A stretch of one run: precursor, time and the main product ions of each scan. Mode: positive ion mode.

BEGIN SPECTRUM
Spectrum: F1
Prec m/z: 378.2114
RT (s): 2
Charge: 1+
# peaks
• 99.0398:70
• 101.1283:23
• 109.1005:9
• 111.1208:37
• 113.1015:42
• 115.1097:52
• 123.0728:43
• 125.1129:13
• 137.1494:13
• 139.0445:8
• 153.1544:7
• 154.9456:12
• 157.0807:54
• 159.1205:9
• 171.1964:15
• 191.2186:7
• 197.1212:8
• 207.1835:10
• 231.0922:14
• 248.1692:32
• 256.9710:9
• 275.1727:8
• 311.1880:11
• 318.1596:10
• 327.2646:7
• 343.2356:15
• 360.2962:54
• 361.2245:100
END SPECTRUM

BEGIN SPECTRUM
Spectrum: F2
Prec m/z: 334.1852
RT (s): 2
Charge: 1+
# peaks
• 97.1127:31
• 101.0756:30
• 109.0930:12
• 111.1098:12
• 113.1351:23
• 115.0783:21
• 125.0389:7
• 131.0584:5
• 139.1142:10
• 141.0888:8
• 149.0895:21
• 155.1534:8
• 157.1794:18
• 167.1193:21
• 169.1933:17
• 171.0859:24
• 183.2357:7
• 203.1635:10
• 204.2148:8
• 205.1645:8
• 215.1332:13
• 257.1496:6
• 266.9466:6
• 274.2118:6
• 288.2050:6
• 299.2182:18
• 316.3101:45
• 317.1513:100
END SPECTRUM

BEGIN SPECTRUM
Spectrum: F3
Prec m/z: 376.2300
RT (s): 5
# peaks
• 97.0814:15
• 99.0555:40
• 109.0915:6
• 111.1508:8
• 113.0623:12
• 115.1539:6
• 123.0282:8
• 125.0376:7
• 137.1797:3
• 139.1851:3
• 141.0345:7
• 155.1696:5
• 157.0465:58
• 169.1745:8
• 171.1577:4
• 181.0804:4
• 183.1699:4
• 215.2096:6
• 299.1442:8
• 301.1503:5
• 313.0244:7
• 316.2141:5
• 325.2528:5
• 331.0079:9
• 340.2292:4
• 341.2213:46
• 357.3384:4
• 359.1980:100
END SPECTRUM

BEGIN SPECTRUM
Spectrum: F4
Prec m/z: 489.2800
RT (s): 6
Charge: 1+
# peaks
• 255.1820:8
• 282.7816:7
• 299.2061:8
• 313.1216:7
• 327.1367:7
• 329.2794:15
• 331.1668:9
• 357.2175:8
• 359.2402:20
• 369.1985:20
• 391.1977:16
• 401.2874:23
• 412.2444:11
• 413.2965:7
• 415.2505:7
• 425.3365:12
• 426.4131:10
• 429.1674:21
• 431.1886:10
• 445.4311:10
• 453.5285:14
• 454.3296:18
• 464.0592:9
• 471.3094:100
• 472.3156:96
• 478.0355:9
• 480.1974:9
• 480.8210:75
END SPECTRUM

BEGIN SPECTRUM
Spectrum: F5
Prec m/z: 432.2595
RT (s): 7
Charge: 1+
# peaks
• 99.0830:4
• 123.1177:5
• 141.1395:4
• 208.9987:3
• 263.1061:4
• 275.1435:5
• 289.2228:5
• 303.2137:9
• 307.2411:3
• 313.0806:5
• 319.2932:4
• 321.1175:7
• 323.0152:4
• 331.2670:4
• 334.9473:4
• 345.2824:11
• 356.3036:8
• 357.1740:4
• 370.1995:5
• 373.2046:10
• 375.2755:9
• 387.3279:8
• 388.3362:5
• 389.3520:11
• 397.2425:8
• 398.2694:9
• 415.2115:60
• 416.3021:100
END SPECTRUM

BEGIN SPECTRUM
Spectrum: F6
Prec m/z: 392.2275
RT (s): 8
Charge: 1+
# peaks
• 97.0545:22
• 99.0952:30
• 101.1300:8
• 109.1404:9
• 111.1409:11
• 113.1002:33
• 115.0433:14
• 122.9637:10
• 125.1030:9
• 127.0817:12
• 141.1550:9
• 149.0072:13
• 155.0359:6
• 157.0897:29
• 169.1025:9
• 262.2330:12
• 279.1111:9
• 280.1793:8
• 315.2181:7
• 329.2176:16
• 332.2256:9
• 346.2744:6
• 348.2343:7
• 356.2923:12
• 357.1946:44
• 373.2806:10
• 374.2842:70
• 375.1815:100
END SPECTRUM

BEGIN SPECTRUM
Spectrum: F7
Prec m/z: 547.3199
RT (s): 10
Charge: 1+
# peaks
• 211.2184:14
• 255.2412:13
• 269.2210:10
• 285.0959:12
• 321.2075:12
• 327.3622:10
• 329.2927:13
• 331.2325:11
• 341.3318:10
• 343.3138:12
• 359.2721:14
• 417.2506:70
• 427.2673:25
• 443.3766:16
• 449.0200:32
• 459.3590:33
• 469.3751:12
• 471.3688:15
• 473.3383:14
• 487.4067:23
• 489.3679:16
• 503.3842:13
• 511.3334:20
• 512.3684:41
• 528.7131:66
• 529.4377:100
• 530.3836:92
• 536.4395:17
END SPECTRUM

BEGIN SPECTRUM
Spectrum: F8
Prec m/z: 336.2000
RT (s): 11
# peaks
• 97.0117:15
• 99.0723:5
• 101.1183:8
• 111.1187:6
• 113.0518:11
• 115.1140:11
• 123.0402:10
• 131.1187:6
• 137.0589:4
• 159.1425:6
• 164.1814:4
• 182.0772:3
• 189.0554:4
• 206.1353:4
• 248.1574:4
• 273.2058:8
• 274.2303:7
• 276.3020:15
• 278.2570:8
• 285.2170:4
• 290.1736:9
• 291.1654:4
• 292.2525:3
• 300.2178:7
• 301.2222:7
• 308.2365:7
• 318.1587:100
• 319.1292:38
END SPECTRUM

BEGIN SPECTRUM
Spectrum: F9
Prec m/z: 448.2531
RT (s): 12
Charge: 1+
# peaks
• 97.0405:14
• 98.9720:16
• 101.0397:6
• 109.0816:12
• 111.0247:13
• 113.0403:10
• 115.0284:16
• 123.0393:19
• 125.0471:8
• 127.0157:8
• 141.0170:12
• 156.9706:16
• 165.0660:7
• 169.0678:24
• 187.0200:8
• 204.1194:10
• 229.0476:6
• 301.1174:6
• 318.1750:33
• 371.2643:11
• 381.2634:8
• 385.0558:11
• 403.2805:9
• 413.2408:34
• 430.2653:19
• 431.1972:100
• 432.1390:6
• 448.2499:16
END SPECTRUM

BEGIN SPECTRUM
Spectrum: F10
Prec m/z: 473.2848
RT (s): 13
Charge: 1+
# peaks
• 123.0815:15
• 195.1684:9
• 197.1586:10
• 209.1919:11
• 255.1376:13
• 267.0618:16
• 269.2102:17
• 283.1664:15
• 285.0594:12
• 309.0618:10
• 313.2917:10
• 341.2061:11
• 343.2505:30
• 353.3268:17
• 369.2843:12
• 375.1709:20
• 385.2497:30
• 409.2605:9
• 413.2127:21
• 415.3550:17
• 427.4093:13
• 428.3694:12
• 437.3735:22
• 438.3061:15
• 454.4240:14
• 455.2779:90
• 456.2579:100
• 464.6683:12
END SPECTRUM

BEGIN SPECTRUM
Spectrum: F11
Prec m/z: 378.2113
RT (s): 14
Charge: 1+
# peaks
• 85.1200:10
• 95.1335:19
• 97.0935:54
• 99.0986:90
• 111.1381:31
• 113.1451:39
• 115.0773:65
• 123.1548:45
• 141.1427:29
• 142.1785:19
• 151.1850:11
• 155.1479:26
• 157.1340:48
• 159.0816:9
• 169.1573:12
• 231.1463:15
• 248.1920:46
• 258.1380:9
• 315.2817:15
• 320.3008:9
• 331.3310:12
• 332.0914:10
• 336.3203:16
• 342.3514:9
• 343.1964:26
• 350.4222:13
• 360.3289:100
• 361.2975:95
END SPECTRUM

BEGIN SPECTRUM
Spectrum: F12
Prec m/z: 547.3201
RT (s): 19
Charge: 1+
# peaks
• 245.1101:8
• 255.2042:8
• 267.2296:9
• 327.2077:8
• 329.2634:8
• 341.3228:7
• 343.1758:8
• 357.1968:9
• 359.2635:7
• 361.3543:8
• 417.2791:39
• 427.2860:12
• 447.3718:6
• 449.0047:20
• 457.5250:6
• 459.3507:12
• 470.3123:9
• 473.3089:10
• 485.4687:8
• 487.1834:21
• 489.3533:12
• 501.3019:7
• 503.2651:12
• 511.4308:9
• 512.3189:27
• 528.5939:35
• 529.3568:100
• 530.2825:61
END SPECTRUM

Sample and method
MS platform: LTQ Velos ETD
Preparation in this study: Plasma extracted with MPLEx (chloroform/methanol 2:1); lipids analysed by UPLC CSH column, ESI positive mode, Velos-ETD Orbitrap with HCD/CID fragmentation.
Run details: run type: pooled QC; method: LC-MS/MS lipidomics, positive mode
Data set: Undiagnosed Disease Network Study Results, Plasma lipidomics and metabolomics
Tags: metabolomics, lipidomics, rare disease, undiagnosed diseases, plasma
